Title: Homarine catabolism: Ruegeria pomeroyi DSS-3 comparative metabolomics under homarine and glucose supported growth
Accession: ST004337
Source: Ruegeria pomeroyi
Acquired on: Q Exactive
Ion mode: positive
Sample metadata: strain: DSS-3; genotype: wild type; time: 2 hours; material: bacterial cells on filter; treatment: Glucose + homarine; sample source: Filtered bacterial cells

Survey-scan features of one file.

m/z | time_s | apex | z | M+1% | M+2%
110.072 | 390 | 4.9e5 | - | - | -
101.071 | 390 | 4.8e5 | - | - | -
97.077 | 390 | 4.7e5 | - | - | -
122.072 | 390 | 4.5e5 | - | - | -
140.082 | 390 | 4.4e5 | - | - | -
137.082 | 390 | 4.3e5 | - | - | -
124.087 | 390 | 3.4e5 | - | - | -
151.097 | 390 | 2.5e5 | - | - | -
125.082 | 390 | 2.5e5 | - | - | -
136.087 | 390 | 2.5e5 | - | - | -
154.098 | 390 | 2.0e5 | - | - | -
149.082 | 390 | 1.9e5 | - | - | -
126.066 | 390 | 1.8e5 | - | - | -
98.072 | 394 | 4.1e5 | - | - | -
112.087 | 394 | 2.3e5 | - | - | -
97.077 | 394 | 1.8e5 | - | - | -
140.082 | 394 | 1.7e5 | - | - | -
101.071 | 395 | 2.8e5 | - | - | -
73.077 | 395 | 2.7e5 | - | - | -
132.102 | 405 | 1.7e5 | - | - | -
159.028 | 407 | 2.7e5 | - | - | -
137.046 | 408 | 9.8e5 | 1 | 6 | -
90.092 | 420 | 7.0e5 | 1 | 5 | -
162.076 | 427 | 8.1e5 | - | - | -
161.092 | 428 | 3.5e5 | 1 | 8 | -
138.088 | 429 | 2.0e5 | - | - | -
196.116 | 429 | 1.9e5 | - | - | -
132.102 | 432 | 8.1e5 | - | - | -
197.122 | 433 | 9.8e5 | - | - | -
66.116 | 437 | 1.9e6 | 1 | 2 | -
85.133 | 438 | 3.6e7 | 1 | 2 | -
127.073 | 438 | 1.3e6 | 1 | 5 | -
68.130 | 438 | 8.0e5 | 1 | 3 | -
84.127 | 438 | 2.9e5 | - | - | -
138.088 | 438 | 1.8e5 | - | - | -
169.257 | 439 | 1.1e6 | 1 | 5 | -
118.052 | 441 | 2.8e5 | - | - | -
98.072 | 443 | 2.8e6 | - | - | -
112.087 | 443 | 2.5e6 | - | - | -
97.077 | 443 | 2.2e6 | - | - | -
141.074 | 443 | 1.7e6 | - | - | -
122.072 | 443 | 1.4e6 | - | - | -
110.072 | 443 | 1.3e6 | - | - | -
124.087 | 443 | 1.2e6 | - | - | -
140.082 | 443 | 1.1e6 | - | - | -
137.082 | 443 | 1.0e6 | 1 | 10 | -
136.087 | 443 | 9.8e5 | - | - | -
151.098 | 443 | 8.7e5 | - | - | -
126.066 | 443 | 5.5e5 | - | - | -
95.061 | 443 | 4.9e5 | - | - | -
111.092 | 443 | 4.8e5 | - | - | -
101.071 | 443 | 4.0e5 | - | - | -
73.077 | 443 | 3.7e5 | - | - | -
125.071 | 443 | 3.6e5 | - | - | -
85.077 | 443 | 3.1e5 | - | - | -
109.076 | 443 | 2.9e5 | - | - | -
138.066 | 443 | 2.9e5 | - | - | -
99.056 | 443 | 2.9e5 | - | - | -
125.082 | 443 | 2.7e5 | - | - | -
114.066 | 443 | 2.6e5 | - | - | -
113.071 | 443 | 2.6e5 | - | - | -
115.087 | 443 | 2.1e5 | - | - | -
127.087 | 443 | 2.0e5 | - | - | -
123.056 | 443 | 1.9e5 | - | - | -
111.056 | 443 | 1.9e5 | - | - | -
127.073 | 444 | 7.8e5 | - | - | -
123.100 | 444 | 2.0e5 | - | - | -
117.049 | 445 | 1.8e7 | 1 | 2 | 2
233.089 | 445 | 1.5e6 | 1 | 5 | 4
116.052 | 445 | 4.3e5 | - | - | -
112.051 | 446 | 8.5e5 | 1 | 5 | -
139.030 | 446 | 4.9e5 | - | - | -
112.087 | 456 | 4.9e5 | - | - | -
98.072 | 456 | 4.2e5 | - | - | -
97.077 | 456 | 3.0e5 | - | - | -
122.072 | 456 | 2.5e5 | - | - | -
110.072 | 456 | 2.5e5 | - | - | -
140.082 | 456 | 2.2e5 | - | - | -
181.011 | 458 | 5.7e7 | 1 | 3 | -
180.008 | 458 | 9.9e5 | - | - | -
64.017 | 458 | 2.0e5 | - | - | -
239.065 | 458 | 1.7e5 | - | - | -
60.045 | 460 | 4.1e5 | - | - | -
86.097 | 460 | 2.9e5 | - | - | -
118.123 | 461 | 3.4e6 | - | - | -
100.113 | 462 | 2.7e5 | - | - | -
87.094 | 464 | 4.1e5 | 1 | 6 | -
186.039 | 464 | 3.6e5 | - | - | -
133.099 | 465 | 1.2e6 | 1 | 9 | -
141.113 | 465 | 2.4e5 | - | - | -
123.097 | 466 | 1.0e6 | - | - | -
164.057 | 466 | 4.4e5 | - | - | -
119.126 | 466 | 2.4e5 | - | - | -
124.100 | 467 | 3.9e7 | 1 | 0 | -
118.087 | 467 | 8.2e6 | 1 | 6 | -
182.153 | 467 | 5.4e5 | - | - | -
123.103 | 467 | 3.6e5 | - | - | -
98.072 | 467 | 1.9e5 | - | - | -
153.077 | 469 | 2.6e6 | - | - | -
136.051 | 469 | 6.4e5 | 1 | 6 | 6
118.065 | 477 | 3.9e5 | - | - | -
291.070 | 479 | 3.1e5 | 1 | 12 | -
137.046 | 483 | 5.5e5 | 1 | 6 | -
205.097 | 483 | 5.0e5 | 1 | 11 | -
144.102 | 483 | 4.7e5 | 1 | 9 | -
139.050 | 484 | 1.8e6 | 1 | 7 | -
188.071 | 484 | 4.6e5 | 1 | 13 | -
208.116 | 484 | 4.5e5 | 1 | 8 | -
191.089 | 484 | 3.7e5 | 1 | 9 | -
190.107 | 485 | 1.7e6 | 1 | 9 | -
175.108 | 485 | 4.3e5 | - | - | -
146.980 | 486 | 2.5e5 | 1 | 6 | -
139.143 | 488 | 6.5e5 | 1 | 6 | -
138.137 | 488 | 1.7e5 | - | - | -
118.065 | 496 | 3.9e5 | - | - | -
130.159 | 497 | 5.4e6 | 1 | 9 | -
88.076 | 497 | 1.8e5 | - | - | -
134.081 | 498 | 7.7e5 | 1 | 6 | -
98.072 | 509 | 2.4e6 | - | - | -
73.077 | 509 | 1.4e6 | - | - | -
101.071 | 509 | 1.3e6 | - | - | -
112.087 | 509 | 1.3e6 | - | - | -
97.077 | 509 | 1.1e6 | - | - | -
141.074 | 509 | 8.0e5 | - | - | -
140.082 | 509 | 6.4e5 | - | - | -
110.072 | 509 | 6.2e5 | - | - | -
181.012 | 509 | 6.0e5 | - | - | -
124.100 | 509 | 5.6e5 | - | - | -
124.087 | 509 | 4.9e5 | - | - | -
122.072 | 509 | 4.2e5 | - | - | -
102.067 | 509 | 3.9e5 | - | - | -
154.098 | 509 | 3.6e5 | - | - | -
136.087 | 509 | 3.4e5 | - | - | -
117.066 | 509 | 3.4e5 | - | - | -
126.066 | 509 | 3.4e5 | - | - | -
151.098 | 509 | 3.3e5 | - | - | -
87.092 | 509 | 2.9e5 | - | - | -
111.092 | 509 | 2.8e5 | - | - | -
85.133 | 509 | 2.6e5 | - | - | -
99.056 | 509 | 2.6e5 | - | - | -
85.077 | 509 | 2.4e5 | - | - | -
125.082 | 509 | 2.4e5 | - | - | -
126.103 | 509 | 2.3e5 | - | - | -
89.072 | 509 | 2.3e5 | - | - | -
113.071 | 509 | 2.3e5 | - | - | -
128.082 | 509 | 2.3e5 | - | - | -
115.087 | 509 | 2.2e5 | - | - | -
131.082 | 509 | 2.2e5 | - | - | -
114.067 | 509 | 2.1e5 | - | - | -
139.018 | 509 | 2.1e5 | - | - | -
100.051 | 509 | 2.0e5 | - | - | -
141.077 | 509 | 2.0e5 | - | - | -
125.071 | 509 | 1.8e5 | - | - | -
149.082 | 509 | 1.8e5 | - | - | -
127.087 | 509 | 1.7e5 | - | - | -
103.087 | 509 | 1.7e5 | - | - | -
126.895 | 511 | 1.7e5 | - | - | -
112.051 | 513 | 9.6e5 | 1 | 5 | -
244.093 | 513 | 5.5e5 | 1 | 12 | -
104.071 | 514 | 5.3e6 | 1 | 5 | -
86.061 | 514 | 4.3e5 | - | - | -
194.118 | 516 | 2.9e6 | 1 | 12 | 1
234.077 | 516 | 5.9e5 | 1 | 10 | -
144.982 | 516 | 5.6e5 | - | - | -
62.061 | 517 | 3.7e5 | - | - | -
60.045 | 520 | 4.6e5 | - | - | -
72.081 | 521 | 8.6e5 | - | - | -
177.036 | 523 | 3.7e6 | - | - | -
218.063 | 524 | 2.5e5 | - | - | -
174.039 | 524 | 1.8e5 | - | - | -
126.137 | 524 | 2.2e6 | 1 | 6 | -
80.132 | 524 | 7.1e5 | 1 | 5 | -
258.118 | 524 | 3.1e5 | 1 | 10 | -
155.054 | 525 | 2.3e7 | 1 | 5 | -
138.055 | 525 | 1.2e6 | 1 | 2 | -
152.057 | 525 | 1.0e6 | 1 | 7 | 45
193.010 | 525 | 7.1e5 | - | - | -
331.083 | 525 | 6.2e5 | 1 | 10 | -
156.052 | 525 | 2.6e5 | - | - | -
309.101 | 525 | 2.3e5 | 1 | 11 | -
125.130 | 525 | 1.9e5 | - | - | -
171.113 | 526 | 1.5e6 | - | - | -
138.028 | 526 | 2.0e5 | - | - | -
178.039 | 526 | 1.9e5 | - | - | -
157.097 | 527 | 1.7e5 | 1 | 15 | -
295.129 | 531 | 7.3e5 | 1 | 17 | -
283.126 | 531 | 1.8e5 | 1 | 14 | -
122.081 | 534 | 2.9e5 | - | - | -
88.113 | 536 | 1.9e5 | 1 | 7 | -
118.065 | 538 | 4.4e5 | - | - | -
261.145 | 541 | 2.6e6 | 1 | 12 | 2
212.095 | 541 | 6.7e6 | - | - | -
194.085 | 541 | 3.3e5 | 1 | 9 | -
215.082 | 542 | 5.2e5 | - | - | -
122.081 | 545 | 2.1e6 | 1 | 5 | -
213.099 | 545 | 4.8e5 | - | - | -
143.082 | 552 | 1.3e6 | 1 | 7 | -
77.110 | 560 | 2.2e5 | - | - | -
158.118 | 562 | 1.5e7 | 1 | 9 | -
116.071 | 562 | 6.5e6 | 1 | 5 | -
70.066 | 562 | 6.4e5 | 1 | 7 | -
77.110 | 564 | 3.0e5 | - | - | -
123.115 | 565 | 4.0e6 | 1 | 7 | 1
194.118 | 565 | 1.2e6 | 1 | 13 | -
122.108 | 565 | 9.0e5 | - | - | -
121.102 | 566 | 2.3e5 | - | - | -
182.081 | 567 | 4.2e5 | 1 | 11 | -
73.077 | 569 | 4.8e5 | - | - | -
101.071 | 569 | 4.7e5 | - | - | -
98.072 | 569 | 2.4e5 | - | - | -
550.063 | 570 | 2.5e5 | - | - | -
660.064 | 570 | 1.8e5 | - | - | -
118.065 | 570 | 4.2e5 | - | - | -
607.060 | 570 | 2.5e5 | - | - | -
605.063 | 570 | 2.2e5 | - | - | -
342.044 | 572 | 2.8e5 | - | - | -
177.044 | 572 | 4.8e5 | - | - | -
287.044 | 572 | 1.7e5 | - | - | -
340.047 | 573 | 6.5e5 | - | - | -
552.060 | 573 | 5.7e5 | - | - | -
710.071 | 573 | 2.7e5 | - | - | -
285.047 | 573 | 2.6e5 | - | - | -
713.067 | 574 | 5.8e6 | 1 | 11 | 78
499.057 | 574 | 4.8e5 | - | - | -
721.055 | 574 | 3.8e5 | - | - | -
205.118 | 574 | 2.9e5 | - | - | -
503.051 | 574 | 1.9e5 | - | - | -
711.070 | 575 | 4.8e6 | - | - | -
717.061 | 575 | 2.6e6 | 1 | 8 | 42
553.059 | 575 | 5.7e5 | - | - | -
279.101 | 575 | 2.9e5 | 1 | 9 | -
393.050 | 575 | 2.5e5 | - | - | -
181.038 | 575 | 1.8e5 | - | - | -
336.053 | 576 | 4.0e5 | - | - | -
161.092 | 576 | 3.9e5 | 1 | 7 | -
709.073 | 577 | 2.4e6 | - | - | -
338.050 | 577 | 8.6e5 | - | - | -
716.062 | 577 | 4.3e5 | - | - | -
446.054 | 578 | 6.4e5 | - | - | -
554.057 | 578 | 5.2e5 | - | - | -
179.041 | 578 | 4.8e5 | - | - | -
448.051 | 578 | 3.9e5 | - | - | -
501.054 | 578 | 3.7e5 | - | - | -
555.056 | 578 | 3.1e5 | - | - | -
497.060 | 579 | 3.9e5 | - | - | -
712.068 | 580 | 5.8e5 | - | - | -
707.076 | 581 | 5.7e5 | - | - | -
444.057 | 581 | 5.3e5 | - | - | -
391.053 | 581 | 2.5e5 | - | - | -
556.054 | 581 | 2.0e5 | 1 | 43 | -
551.062 | 582 | 4.0e5 | - | - | -
442.060 | 582 | 1.8e5 | 1 | 25 | -
102.128 | 587 | 1.7e6 | 1 | 7 | -
247.129 | 592 | 3.6e6 | 1 | 10 | 1
124.039 | 598 | 2.5e5 | - | - | -
118.065 | 599 | 4.2e5 | - | - | -
98.985 | 599 | 1.8e5 | - | - | -
247.058 | 599 | 1.2e6 | 1 | 6 | -
256.082 | 599 | 4.0e5 | 1 | 14 | -
143.081 | 601 | 1.9e7 | 1 | 6 | -
162.076 | 601 | 2.2e6 | 1 | 7 | -
118.065 | 601 | 4.4e5 | - | - | -
98.061 | 601 | 2.1e5 | - | - | -
144.066 | 601 | 1.9e5 | - | - | -
97.077 | 602 | 1.6e6 | 1 | 6 | -
80.948 | 605 | 2.2e5 | - | - | -
104.071 | 608 | 4.4e6 | 1 | 5 | 1
160.133 | 608 | 2.5e5 | 1 | 12 | -
118.065 | 610 | 3.8e5 | - | - | -
86.061 | 615 | 3.5e5 | 1 | 6 | -
234.077 | 616 | 4.8e5 | - | - | -
158.118 | 620 | 2.1e6 | 1 | 8 | -
158.154 | 620 | 8.5e5 | - | - | -
143.082 | 620 | 7.1e5 | - | - | -
118.065 | 620 | 3.6e5 | - | - | -
97.077 | 620 | 3.2e5 | - | - | -
98.072 | 620 | 2.6e5 | - | - | -
102.055 | 624 | 2.0e5 | - | - | -
120.066 | 625 | 1.7e6 | 1 | 5 | -
130.047 | 625 | 7.4e5 | 1 | 2 | 5
74.061 | 625 | 2.9e5 | - | - | -
152.029 | 625 | 2.0e5 | - | - | -
174.011 | 625 | 2.0e5 | - | - | -
191.103 | 630 | 1.4e6 | 1 | 8 | 1
276.070 | 636 | 2.5e5 | 1 | 9 | -
118.065 | 641 | 3.9e5 | - | - | -
64.017 | 648 | 2.1e5 | - | - | -
129.066 | 650 | 4.4e6 | 1 | 0 | -
130.069 | 650 | 2.6e5 | - | - | -
290.135 | 652 | 1.8e6 | 1 | 11 | -
312.117 | 652 | 3.1e5 | 1 | 13 | -
210.037 | 653 | 3.4e5 | 1 | 9 | -
232.019 | 653 | 2.4e5 | 1 | 11 | -
203.053 | 656 | 2.4e5 | - | - | -
118.065 | 662 | 4.6e5 | - | - | -
90.056 | 663 | 3.0e6 | 1 | 3 | -
169.127 | 663 | 2.3e5 | 1 | 8 | -
181.127 | 664 | 3.0e5 | 1 | 13 | -
93.074 | 665 | 5.7e6 | 1 | 3 | 1
191.040 | 665 | 3.9e5 | - | - | -
169.058 | 666 | 2.8e6 | 1 | 7 | -
185.032 | 666 | 2.5e5 | - | - | -
171.076 | 667 | 1.6e6 | 1 | 9 | -
101.071 | 667 | 4.6e5 | - | - | -
151.048 | 667 | 2.9e5 | - | - | -
147.076 | 667 | 3.8e7 | 1 | 5 | 1
130.050 | 667 | 2.2e7 | 1 | 6 | 1
148.074 | 667 | 2.8e5 | - | - | -
114.092 | 667 | 2.5e5 | - | - | -
60.058 | 668 | 2.2e5 | - | - | -
133.061 | 668 | 2.0e5 | - | - | -
251.070 | 668 | 1.9e5 | - | - | -
138.088 | 669 | 1.8e5 | - | - | -
375.037 | 670 | 3.1e5 | - | - | -
431.033 | 670 | 2.8e5 | - | - | -
348.070 | 671 | 9.2e5 | 1 | 9 | -
353.055 | 672 | 2.7e6 | 1 | 12 | -
686.099 | 674 | 1.9e5 | 1 | 23 | -
173.092 | 675 | 6.4e5 | 1 | 8 | -
664.117 | 676 | 1.3e6 | 1 | 25 | 7
212.053 | 677 | 2.6e5 | - | - | -
162.076 | 679 | 3.1e5 | - | - | -
258.110 | 680 | 5.2e5 | 1 | 10 | -
190.071 | 680 | 2.5e5 | 1 | 8 | -
123.055 | 680 | 2.3e5 | - | - | -
62.061 | 680 | 8.7e5 | - | - | -
221.113 | 680 | 3.7e5 | - | - | -
83.061 | 681 | 2.4e6 | 1 | 6 | -
330.073 | 683 | 2.3e6 | 1 | 11 | 6
369.005 | 684 | 2.7e5 | 1 | 16 | 56
308.091 | 685 | 1.2e7 | 1 | 12 | 5
233.113 | 685 | 1.5e6 | 1 | 12 | -
346.047 | 685 | 4.1e5 | 1 | 16 | -
352.055 | 685 | 2.1e5 | - | - | -
83.061 | 686 | 2.1e6 | - | - | -
101.071 | 687 | 1.2e6 | - | - | -
98.072 | 687 | 1.1e6 | - | - | -
141.113 | 687 | 8.5e5 | - | - | -
139.018 | 687 | 6.6e5 | - | - | -
140.082 | 687 | 6.6e5 | - | - | -
97.076 | 687 | 6.0e5 | - | - | -
164.067 | 687 | 5.6e5 | - | - | -
112.087 | 687 | 5.5e5 | - | - | -
99.056 | 687 | 5.4e5 | - | - | -
123.041 | 687 | 4.6e5 | - | - | -
129.066 | 687 | 3.9e5 | - | - | -
75.056 | 687 | 3.7e5 | - | - | -
111.092 | 687 | 3.7e5 | - | - | -
113.071 | 687 | 3.7e5 | - | - | -
95.061 | 687 | 3.3e5 | - | - | -
69.045 | 687 | 2.7e5 | - | - | -
87.056 | 687 | 2.6e5 | - | - | -
97.992 | 687 | 2.6e5 | - | - | -
95.025 | 687 | 2.1e5 | - | - | -
180.045 | 687 | 2.0e5 | - | - | -
112.051 | 687 | 1.8e5 | - | - | -
125.082 | 687 | 1.8e5 | - | - | -
144.982 | 688 | 2.6e6 | 1 | 5 | 44
103.059 | 690 | 4.7e5 | - | - | -
306.075 | 691 | 2.4e5 | - | - | -
175.071 | 691 | 2.4e5 | - | - | -
118.065 | 693 | 5.4e5 | - | - | -
125.071 | 693 | 3.5e5 | - | - | -
60.058 | 693 | 2.8e5 | - | - | -
85.042 | 693 | 2.0e5 | - | - | -
149.058 | 693 | 1.2e6 | - | - | -
172.080 | 693 | 4.6e5 | - | - | -
148.530 | 693 | 2.4e5 | - | - | -
148.060 | 694 | 2.9e8 | 1 | 6 | 1
84.045 | 694 | 3.7e7 | 1 | 5 | -
102.055 | 694 | 1.2e7 | - | - | -
212.095 | 694 | 5.2e6 | 1 | 8 | -
226.038 | 694 | 8.8e5 | - | - | -
106.050 | 694 | 3.7e5 | - | - | -
189.087 | 694 | 3.6e5 | - | - | -
131.047 | 694 | 3.0e5 | - | - | -
147.593 | 694 | 2.1e5 | - | - | -
130.050 | 695 | 6.3e7 | 1 | 6 | -
131.034 | 695 | 6.4e5 | - | - | -
80.050 | 696 | 5.0e5 | - | - | -
359.148 | 696 | 2.3e5 | - | - | -
172.060 | 696 | 2.2e5 | - | - | -
171.076 | 697 | 5.3e6 | - | - | -
304.015 | 697 | 1.9e5 | - | - | -
333.060 | 697 | 1.8e5 | - | - | -
85.029 | 698 | 6.3e5 | - | - | -
103.059 | 698 | 5.8e5 | - | - | -
295.113 | 698 | 5.6e5 | 1 | 17 | -
132.054 | 698 | 4.3e5 | - | - | -
170.042 | 699 | 6.4e5 | - | - | -
317.083 | 699 | 1.9e5 | - | - | -
194.085 | 700 | 3.6e5 | - | - | -
219.098 | 702 | 2.0e6 | 1 | 10 | -
85.049 | 702 | 9.9e5 | - | - | -
192.024 | 702 | 7.0e5 | - | - | -
339.077 | 703 | 1.9e5 | - | - | -
502.217 | 706 | 2.8e5 | - | - | -
90.056 | 708 | 2.2e6 | 1 | 4 | -
60.058 | 709 | 2.1e5 | - | - | -
346.009 | 711 | 4.6e5 | 1 | 13 | -
